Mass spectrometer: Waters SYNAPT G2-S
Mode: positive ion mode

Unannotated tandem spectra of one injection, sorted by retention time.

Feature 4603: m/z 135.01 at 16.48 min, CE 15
107.01:999 124.01:899 80.98:649 123.59:624 98.71:450 66.85:350

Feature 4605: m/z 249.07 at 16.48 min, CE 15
110.00:999 234.68:858 64.86:823 97.11:576 209.34:576 105.08:529 59.17:482 73.37:482 136.41:470 105.12:447 223.36:447 51.02:435 235.07:411 65.26:409 58.51:400 236.11:400 245.89:400 209.50:388

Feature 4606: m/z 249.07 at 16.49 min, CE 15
115.86:999 193.32:603 184.67:504 235.94:396 186.09:360 155.95:351 233.37:333 208.39:324 191.06:288 103.90:234 114.09:234 247.17:234 131.55:216 200.64:207 243.66:189 211.48:171 222.82:171 95.64:168

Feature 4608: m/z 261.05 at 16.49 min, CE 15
249.07:999 195.16:732 192.90:422 125.66:345 176.79:331 116.87:295 236.92:288 71.05:286 65.33:274 230.33:260 52.78:253 138.95:253 57.72:246 182.98:239 78.98:232 89.35:232 53.70:225 133.84:225

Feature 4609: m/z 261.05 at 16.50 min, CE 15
138.95:999 132.84:429 202.13:387 81.07:379 145.00:294 217.54:219 173.02:202 77.04:194 86.83:177 211.62:177 115.19:168 144.07:160 164.43:160 176.96:135 147.29:126 248.68:126

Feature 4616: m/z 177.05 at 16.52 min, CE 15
159.04:999 135.01:846 129.03:822 135.01:606 103.02:605 85.01:599 55.34:533 115.02:440 63.48:438 87.03:437 101.00:411 117.20:382 118.83:382 79.05:346 79.48:332 86.11:332 79.91:332 141.03:328

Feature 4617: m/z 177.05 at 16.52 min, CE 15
117.00:999 159.04:895 78.98:433 129.03:378 136.02:329 141.03:322 125.72:274 82.97:250 135.01:225 107.01:207 81.07:195 101.01:188 113.00:183 62.99:165 105.00:138 115.02:109 82.99:97 91.99:97

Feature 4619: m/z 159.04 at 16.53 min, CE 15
57.94:999 117.00:771 159.04:665 108.20:379 50.24:373 99.53:373 58.63:367 58.45:348 62.22:330 129.58:318 73.01:294 74.57:294 73.44:269 127.87:269 60.54:269 116.69:232 62.99:229 77.73:220

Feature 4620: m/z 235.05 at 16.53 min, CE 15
138.95:999 187.33:691 138.95:523 120.94:363 201.00:314 158.96:286 224.13:279 53.21:244 152.11:224 227.99:196 140.94:195 113.11:182 165.23:182 235.05:168 164.96:154 165.69:154 219.01:138 201.66:133

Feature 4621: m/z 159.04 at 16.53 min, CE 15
103.02:999 59.44:792 115.02:678 85.01:528 111.02:528 99.00:356 89.00:344 159.04:321 69.03:287 117.00:276 91.05:241 74.10:218 97.99:218 85.98:204

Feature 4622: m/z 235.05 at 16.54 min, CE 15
138.95:999 182.98:449 109.06:438 219.00:438 219.23:438 156.49:382 133.03:292 86.06:287 235.06:270 112.80:235 169.82:213 163.96:202 79.05:191 194.97:191 156.96:180 158.97:180 141.10:168

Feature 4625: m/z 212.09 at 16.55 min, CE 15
55.59:999 70.76:868 141.82:828 61.04:585 159.04:576 54.90:565 153.28:555 74.41:545 61.22:525 114.41:495 73.02:485 190.98:485 108.23:474 115.87:444 61.83:434 135.34:424 98.37:383 137.76:383
